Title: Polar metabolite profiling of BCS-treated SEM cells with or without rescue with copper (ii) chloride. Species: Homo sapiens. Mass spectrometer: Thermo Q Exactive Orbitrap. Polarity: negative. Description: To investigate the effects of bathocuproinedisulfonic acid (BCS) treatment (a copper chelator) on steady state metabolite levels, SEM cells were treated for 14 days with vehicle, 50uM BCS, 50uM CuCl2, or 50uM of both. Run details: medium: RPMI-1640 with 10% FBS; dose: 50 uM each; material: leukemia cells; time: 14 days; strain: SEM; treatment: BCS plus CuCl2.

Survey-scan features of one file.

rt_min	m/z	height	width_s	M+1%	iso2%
2.23	327.125	1.0e5	16	-	-
2.23	178.010	9.7e5	9	-	-
2.23	295.898	7.5e5	8	7	32
2.23	413.064	4.9e5	8	23	8
2.23	312.055	4.8e5	7	-	-
2.23	177.056	4.8e5	10	-	-
2.23	159.103	2.8e5	10	-	-
2.23	366.063	2.6e5	7	21	-
2.23	359.151	2.6e5	18	-	-
2.23	150.015	2.4e5	6	-	-
2.23	201.981	2.2e5	10	-	-
2.23	257.981	2.0e5	7	-	-
2.23	322.073	1.8e5	8	-	-
2.23	235.061	1.5e5	8	-	-
2.23	145.124	1.5e5	19	-	-
2.23	125.007	1.3e5	7	-	-
2.23	213.113	1.2e5	16	-	-
2.23	361.094	1.0e5	6	-	-
2.26	145.087	6.6e5	7	-	-
2.26	391.140	2.4e5	8	31	-
2.26	198.954	1.8e5	12	-	-
2.26	345.099	1.3e5	12	-	-
2.26	170.028	9.3e4	10	-	-
2.28	228.161	4.2e5	6	-	-
2.28	375.146	1.2e6	10	22	-
2.28	175.098	1.0e6	7	-	-
2.28	149.025	1.0e6	9	-	-
2.28	237.125	5.8e5	26	13	-
2.28	207.012	5.4e5	7	-	-
2.28	182.989	4.0e5	31	-	-
2.28	317.104	3.0e5	6	26	-
2.28	193.014	2.8e5	10	-	-
2.28	199.077	2.7e5	9	-	-
2.28	181.087	2.6e5	7	-	-
2.28	205.108	1.6e5	9	-	-
2.28	335.114	1.4e5	6	-	-
2.28	191.071	1.4e5	9	-	-
2.28	345.135	1.3e5	12	20	-
2.28	376.050	1.3e5	6	-	-
2.28	513.994	1.1e5	7	-	-
2.28	245.039	9.6e4	7	-	-
2.30	561.971	7.1e5	6	26	15
2.30	449.049	2.9e5	6	24	-
2.30	431.229	1.8e5	6	29	-
2.31	171.103	1.5e6	16	13	-
2.31	515.192	6.5e5	6	26	-
2.31	182.046	5.6e5	6	-	-
2.31	163.077	4.3e5	21	-	-
2.31	112.986	4.1e5	34	-	-
2.31	295.046	3.8e5	9	16	-
2.31	127.076	3.0e5	13	-	-
2.31	210.023	2.7e5	7	-	-
2.31	318.986	2.5e5	6	-	-
2.31	217.043	2.4e5	4	-	-
2.31	150.020	2.1e5	6	-	-
2.31	215.111	1.8e5	6	-	-
2.31	285.126	1.8e5	6	-	-
2.31	111.045	1.7e5	6	-	-
2.31	96.970	1.2e5	15	-	-
2.31	181.051	1.2e5	7	-	-
2.31	241.085	1.1e5	4	-	-
2.31	154.087	1.0e5	16	-	-
2.32	349.203	5.6e5	25	19	-
2.32	277.010	4.9e5	4	33	-
2.32	291.160	4.3e5	7	17	-
2.32	425.082	1.3e5	4	-	-
2.33	126.996	2.0e6	6	-	-
2.33	276.012	1.6e6	4	24	-
2.33	197.013	1.1e6	6	-	-
2.33	319.119	7.5e5	6	19	-
2.33	239.056	6.8e5	4	17	-
2.33	157.087	6.6e5	12	-	-
2.33	529.997	6.1e5	4	22	-
2.33	443.038	6.1e5	4	-	-
2.33	183.103	5.1e5	7	-	-
2.33	343.213	3.9e5	11	-	-
2.33	334.051	3.7e5	4	-	-
2.33	547.956	3.6e5	7	-	-
2.33	271.097	3.5e5	6	28	-
2.33	365.198	3.4e5	9	18	-
2.33	351.218	3.2e5	5	26	-
2.33	187.098	2.9e5	25	-	-
2.33	313.057	2.9e5	10	-	-
2.33	270.044	2.8e5	4	-	-
2.33	219.023	2.7e5	4	-	-
2.33	232.024	2.7e5	3	-	-
2.33	336.996	2.7e5	4	-	-
2.33	135.045	2.4e5	10	-	-
2.33	149.061	2.2e5	7	-	-
2.33	211.098	2.2e5	18	-	-
2.33	199.098	2.1e5	37	-	-
2.33	581.924	2.0e5	4	31	-
2.33	156.983	2.0e5	4	-	-
2.33	267.028	1.9e5	5	-	-
2.33	167.017	1.9e5	6	-	-
2.33	545.973	1.9e5	4	-	-
2.33	303.497	1.8e5	3	-	-
2.33	312.996	1.8e5	3	-	-
2.33	227.056	1.7e5	3	-	-
2.33	149.010	1.6e5	28	-	-
2.33	553.029	1.5e5	4	-	-
2.33	541.171	1.5e5	4	-	-
2.33	265.072	1.5e5	6	-	-
2.33	147.045	1.5e5	10	-	-
2.33	306.968	1.4e5	6	-	-
2.33	399.048	1.4e5	3	-	-
2.33	383.208	1.4e5	4	-	-
2.33	359.208	1.4e5	9	-	-
2.33	324.055	1.3e5	4	-	-
2.33	215.093	1.3e5	13	-	-
2.33	237.041	1.2e5	7	-	-
2.33	428.002	1.2e5	3	-	-
2.33	141.056	1.2e5	16	-	-
2.33	302.991	1.2e5	6	-	-
2.33	227.501	1.1e5	3	-	-
2.33	315.182	1.1e5	4	-	-
2.33	345.229	1.1e5	7	-	-
2.33	138.002	1.1e5	7	-	-
2.33	227.093	1.0e5	9	-	-
2.35	421.017	3.5e5	5	-	-
2.35	362.994	2.3e5	14	-	-
2.35	526.165	2.0e5	4	-	-
2.35	236.093	1.9e5	3	-	-
2.35	471.992	1.6e5	3	-	-
2.35	327.072	1.2e5	8	-	-
2.35	438.973	1.1e5	4	-	-
2.35	135.056	1.2e6	6	-	-
2.35	490.881	1.0e6	5	23	18
2.35	307.046	6.8e5	16	24	-
2.35	152.035	6.8e5	7	-	-
2.35	367.031	5.9e5	15	19	-
2.35	261.134	5.3e5	3	-	-
2.35	143.071	3.8e5	75	-	-
2.35	549.969	3.0e5	6	-	-
2.35	168.013	2.8e5	51	-	-
2.35	185.082	2.7e5	64	-	-
2.35	325.166	2.6e5	5	23	-
2.35	531.975	2.5e5	4	32	-
2.35	254.698	2.5e5	6	-	-
2.35	171.066	2.5e5	88	-	-
2.35	429.023	2.5e5	5	-	-
2.35	435.033	2.2e5	6	19	-
2.35	79.957	2.1e5	6	-	-
2.35	166.016	1.7e5	79	-	-
2.35	243.124	1.6e5	9	-	-
2.35	417.213	1.6e5	3	-	-
2.35	258.527	1.5e5	4	-	-
2.35	407.135	1.4e5	4	-	-
2.35	638.822	1.4e5	4	63	-
2.35	373.992	1.4e5	4	-	-
2.35	466.986	1.4e5	4	-	-
2.35	531.086	1.4e5	4	-	-
2.35	514.673	1.3e5	4	-	-
2.35	298.997	1.3e5	4	-	-
2.35	438.107	1.3e5	6	-	-
2.35	181.014	1.2e5	10	-	-
2.35	519.570	1.0e5	3	-	-
2.35	201.077	9.9e4	9	-	-
2.35	550.953	9.8e4	6	-	-
2.35	366.351	9.7e4	3	-	-
2.37	577.124	1.2e6	6	31	13
2.37	536.095	1.0e6	6	29	11
2.37	541.051	6.1e5	7	37	10
2.37	452.970	1.2e5	6	-	-
2.37	251.015	1.1e5	5	-	-
2.38	184.992	1.6e5	22	-	-
2.38	187.061	1.4e5	60	-	-
2.38	173.082	1.3e5	51	-	-
2.38	146.025	1.2e5	61	-	-
2.38	172.098	1.0e5	27	-	-
2.38	251.518	9.5e4	6	-	-
2.40	213.964	1.5e5	12	-	-
2.43	93.035	1.4e6	13	6	-
2.43	212.002	1.4e5	30	-	-
2.43	160.897	1.1e5	8	-	-
2.45	194.906	4.9e5	27	-	-
2.45	371.011	9.4e4	9	-	-
2.48	172.991	6.3e5	10	-	-
2.48	118.904	4.8e5	15	-	-
2.48	217.977	2.9e5	10	-	-
2.50	151.040	1.5e6	18	8	-
2.50	116.907	5.1e5	15	-	-
2.50	136.017	4.1e5	14	-	-
2.50	120.901	1.6e5	15	-	-
2.50	272.883	1.2e5	15	-	-
2.50	161.001	9.8e4	8	-	-
2.50	201.077	9.4e4	24	-	-
2.50	103.040	9.3e4	50	-	-
2.53	195.066	4.6e5	14	-	-
2.53	135.971	2.2e5	54	-	-
2.53	169.014	2.1e5	18	-	-
2.53	96.970	1.2e5	58	-	-
2.53	161.025	1.1e5	15	-	-
2.55	381.981	5.6e5	14	14	12
2.55	417.047	3.0e5	17	23	-
2.55	444.973	2.1e5	71	-	-
2.55	239.020	7.2e5	14	10	-
2.55	269.067	1.3e5	20	-	-
2.55	133.087	9.4e4	21	-	-
2.58	396.947	9.9e4	44	-	-
